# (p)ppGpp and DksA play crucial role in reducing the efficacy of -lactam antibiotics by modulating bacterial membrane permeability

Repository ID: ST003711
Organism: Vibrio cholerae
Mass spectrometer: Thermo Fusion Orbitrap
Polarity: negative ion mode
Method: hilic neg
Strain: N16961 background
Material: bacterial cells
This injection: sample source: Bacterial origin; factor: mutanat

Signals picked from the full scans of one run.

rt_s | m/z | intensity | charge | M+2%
184 | 380.9774 | 1.1e4 | - | -
184 | 596.4033 | 1.1e4 | - | -
184 | 181.0506 | 1.1e4 | - | -
184 | 434.9417 | 9.7e3 | - | -
184 | 348.9254 | 6.9e3 | - | -
184 | 399.0774 | 6.1e3 | - | -
186 | 718.9965 | 2.6e4 | 1 | 101
186 | 220.0828 | 2.5e4 | - | -
186 | 163.0400 | 2.3e4 | - | -
186 | 373.1002 | 1.3e4 | - | -
186 | 244.9824 | 1.2e4 | - | -
186 | 722.9912 | 1.1e4 | - | -
186 | 649.0584 | 1.1e4 | - | -
186 | 598.1502 | 1.0e4 | - | -
186 | 705.0199 | 7.7e3 | - | -
186 | 935.1260 | 6.3e3 | - | -
186 | 385.0093 | 6.2e3 | - | -
187 | 683.0198 | 5.0e4 | 1 | 77
187 | 877.1681 | 4.6e4 | - | -
187 | 366.0539 | 3.5e4 | - | -
187 | 611.0840 | 3.4e4 | - | -
187 | 593.1132 | 2.3e4 | 1 | 39
187 | 803.2356 | 2.2e4 | - | -
187 | 879.1672 | 2.0e4 | 1 | -
187 | 839.2120 | 1.5e4 | - | -
187 | 265.9163 | 1.4e4 | - | -
187 | 648.0461 | 1.3e4 | - | -
187 | 951.1005 | 1.3e4 | 1 | -
187 | 116.0796 | 9.4e3 | - | -
187 | 861.1943 | 7.5e3 | - | -
187 | 182.9968 | 7.2e3 | - | -
187 | 108.0212 | 6.2e3 | - | -
187 | 267.3303 | 4.7e3 | - | -
189 | 398.9648 | 2.7e4 | - | -
189 | 304.0476 | 2.5e4 | - | -
189 | 267.0194 | 2.3e4 | - | -
189 | 722.9729 | 1.9e4 | - | -
189 | 758.9493 | 1.6e4 | - | -
189 | 667.0460 | 1.6e4 | - | -
189 | 418.9335 | 1.2e4 | - | -
189 | 687.0139 | 1.1e4 | - | -
189 | 740.9783 | 9.9e3 | - | -
189 | 989.0758 | 9.9e3 | - | -
189 | 633.0661 | 9.5e3 | - | -
189 | 742.9755 | 8.5e3 | - | -
189 | 380.8894 | 8.0e3 | - | -
189 | 760.9470 | 7.7e3 | - | -
189 | 852.8852 | 7.1e3 | - | -
189 | 337.0895 | 5.7e3 | - | -
191 | 171.1390 | 2.6e4 | - | -
191 | 400.9620 | 1.9e4 | - | -
191 | 474.8946 | 1.5e4 | - | -
191 | 705.0014 | 1.3e4 | - | -
191 | 426.9649 | 1.2e4 | - | -
191 | 706.9990 | 1.1e4 | - | -
191 | 177.0920 | 9.7e3 | - | -
191 | 408.9937 | 9.6e3 | - | -
191 | 703.0224 | 7.5e3 | - | -
191 | 796.9055 | 7.1e3 | - | -
191 | 379.9834 | 6.5e3 | - | -
191 | 124.0402 | 5.3e3 | - | -
191 | 778.9336 | 4.9e3 | - | -
193 | 367.0488 | 2.0e4 | - | -
193 | 267.1261 | 1.7e4 | - | -
193 | 423.0093 | 8.2e3 | - | -
193 | 498.9003 | 8.2e3 | - | -
193 | 397.0801 | 7.9e3 | - | -
193 | 632.0725 | 6.7e3 | - | -
193 | 131.0712 | 6.6e3 | - | -
193 | 123.9019 | 6.4e3 | - | -
193 | 500.8975 | 6.3e3 | - | -
193 | 201.8020 | 5.8e3 | - | -
193 | 222.9680 | 5.3e3 | - | -
195 | 548.8272 | 8.0e3 | - | -
195 | 363.0059 | 6.0e3 | - | -
195 | 650.0437 | 5.4e3 | - | -
195 | 441.9579 | 5.4e3 | - | -
196 | 342.0033 | 6.5e3 | - | -
198 | 195.8108 | 4.1e4 | - | -
198 | 756.9522 | 1.6e4 | - | -
198 | 794.9265 | 8.3e3 | - | -
198 | 199.0378 | 7.3e3 | - | -
198 | 832.8823 | 6.8e3 | - | -
198 | 372.9884 | 6.6e3 | - | -
198 | 417.9395 | 6.0e3 | - | -
198 | 866.8616 | 5.7e3 | - | -
198 | 724.9705 | 5.1e3 | - | -
198 | 304.8379 | 5.0e3 | - | -
200 | 254.0802 | 5.7e4 | - | -
200 | 190.9519 | 4.4e4 | - | -
200 | 199.8050 | 2.4e4 | - | -
200 | 496.9889 | 2.1e4 | - | -
200 | 256.0775 | 1.6e4 | - | -
200 | 300.1820 | 1.6e4 | - | -
200 | 472.8974 | 1.3e4 | - | -
200 | 868.8592 | 1.1e4 | - | -
200 | 117.0343 | 7.9e3 | - | -
200 | 176.9750 | 7.2e3 | - | -
200 | 222.0633 | 5.9e3 | - | -
200 | 230.9052 | 5.9e3 | - | -
200 | 534.9446 | 5.8e3 | - | -
202 | 273.0017 | 3.7e4 | - | -
202 | 277.8610 | 1.8e4 | - | -
202 | 459.0329 | 1.6e4 | - | -
202 | 461.0122 | 1.2e4 | - | -
202 | 570.9213 | 1.0e4 | - | -
202 | 534.9627 | 9.9e3 | - | -
202 | 302.8405 | 7.9e3 | - | -
202 | 201.9970 | 7.3e3 | - | -
202 | 241.8841 | 6.7e3 | - | -
202 | 264.8850 | 5.8e3 | - | -
202 | 286.8667 | 5.4e3 | - | -
202 | 252.9525 | 5.3e3 | - | -
202 | 792.9290 | 4.8e3 | - | -
203 | 174.9779 | 2.0e4 | - | -
203 | 257.0283 | 2.0e4 | - | -
203 | 192.9489 | 1.8e4 | - | -
203 | 279.8580 | 1.8e4 | - | -
203 | 228.9079 | 1.4e4 | - | -
203 | 238.9368 | 1.3e4 | - | -
203 | 498.9860 | 1.0e4 | - | -
203 | 572.9188 | 1.0e4 | - | -
203 | 481.0147 | 6.9e3 | - | -
203 | 653.1811 | 6.1e3 | - | -
203 | 212.9339 | 6.0e3 | - | -
203 | 723.9761 | 5.4e3 | - | -
203 | 214.9964 | 5.1e3 | - | -
205 | 407.0823 | 1.3e4 | - | -
205 | 532.9651 | 1.2e4 | - | -
205 | 217.9709 | 1.0e4 | - | -
205 | 361.0090 | 9.0e3 | - | -
205 | 554.9474 | 6.8e3 | - | -
205 | 117.0034 | 6.6e3 | - | -
205 | 729.0933 | 6.6e3 | - | -
205 | 336.0645 | 6.0e3 | - | -
205 | 447.0537 | 5.4e3 | - | -
205 | 445.0381 | 5.2e3 | - | -
207 | 357.2145 | 2.5e4 | - | -
207 | 461.0302 | 8.0e3 | - | -
209 | 152.9957 | 4.4e4 | - | -
209 | 267.0252 | 1.0e4 | - | -
209 | 757.9560 | 5.6e3 | - | -
209 | 641.0977 | 5.3e3 | - | -
209 | 780.9312 | 5.0e3 | - | -
209 | 508.9291 | 4.8e3 | - | -
211 | 85.0041 | 5.1e3 | - | -
211 | 913.1445 | 5.0e3 | - | -
212 | 449.0121 | 2.4e4 | - | -
212 | 267.1288 | 2.1e4 | - | -
212 | 438.9832 | 2.0e4 | - | -
212 | 269.0738 | 1.6e4 | - | -
212 | 669.0427 | 1.1e4 | - | -
212 | 440.9807 | 1.0e4 | - | -
212 | 348.9977 | 6.6e3 | - | -
212 | 221.0668 | 6.5e3 | - | -
212 | 267.0280 | 5.7e3 | - | -
212 | 266.8173 | 5.6e3 | - | -
212 | 794.9081 | 5.4e3 | - | -
212 | 267.2331 | 5.3e3 | - | -
214 | 349.0767 | 5.5e4 | 1 | -
214 | 267.0334 | 1.3e4 | - | -
214 | 269.2488 | 1.3e4 | - | -
214 | 915.1230 | 1.0e4 | 1 | -
214 | 342.2037 | 8.2e3 | - | -
216 | 647.0431 | 4.6e4 | - | -
216 | 152.9862 | 3.5e4 | - | -
216 | 557.1365 | 2.8e4 | - | -
216 | 187.0976 | 2.7e4 | - | -
216 | 631.0692 | 2.6e4 | - | -
216 | 610.0909 | 1.9e4 | - | -
216 | 368.0251 | 1.7e4 | - | -
216 | 841.1909 | 1.7e4 | 1 | -
216 | 878.1712 | 1.6e4 | - | -
216 | 418.1231 | 1.3e4 | - | -
216 | 434.9963 | 1.3e4 | - | -
216 | 492.0558 | 9.2e3 | - | -
216 | 796.9053 | 9.2e3 | - | -
216 | 612.0878 | 7.6e3 | - | -
216 | 879.1455 | 7.0e3 | - | -
218 | 335.0611 | 4.0e4 | - | -
218 | 720.9754 | 2.1e4 | 1 | -
218 | 657.0720 | 1.9e4 | - | -
218 | 537.1604 | 1.8e4 | - | -
218 | 268.2395 | 1.7e4 | - | -
218 | 463.0278 | 1.5e4 | - | -
218 | 433.0381 | 9.1e3 | - | -
218 | 326.0357 | 8.1e3 | - | -
218 | 710.0387 | 7.9e3 | - | -
218 | 124.0014 | 5.9e3 | - | -
218 | 655.1137 | 5.3e3 | - | -
218 | 159.1026 | 5.2e3 | - | -
218 | 419.0224 | 5.0e3 | - | -
219 | 267.0208 | 2.5e4 | - | -
219 | 649.0405 | 2.3e4 | - | -
219 | 327.0293 | 2.2e4 | - | -
219 | 456.0790 | 1.7e4 | - | -
219 | 671.0877 | 1.1e4 | - | -
219 | 306.0447 | 1.0e4 | - | -
219 | 346.9998 | 8.0e3 | - | -
219 | 352.0513 | 7.6e3 | - | -
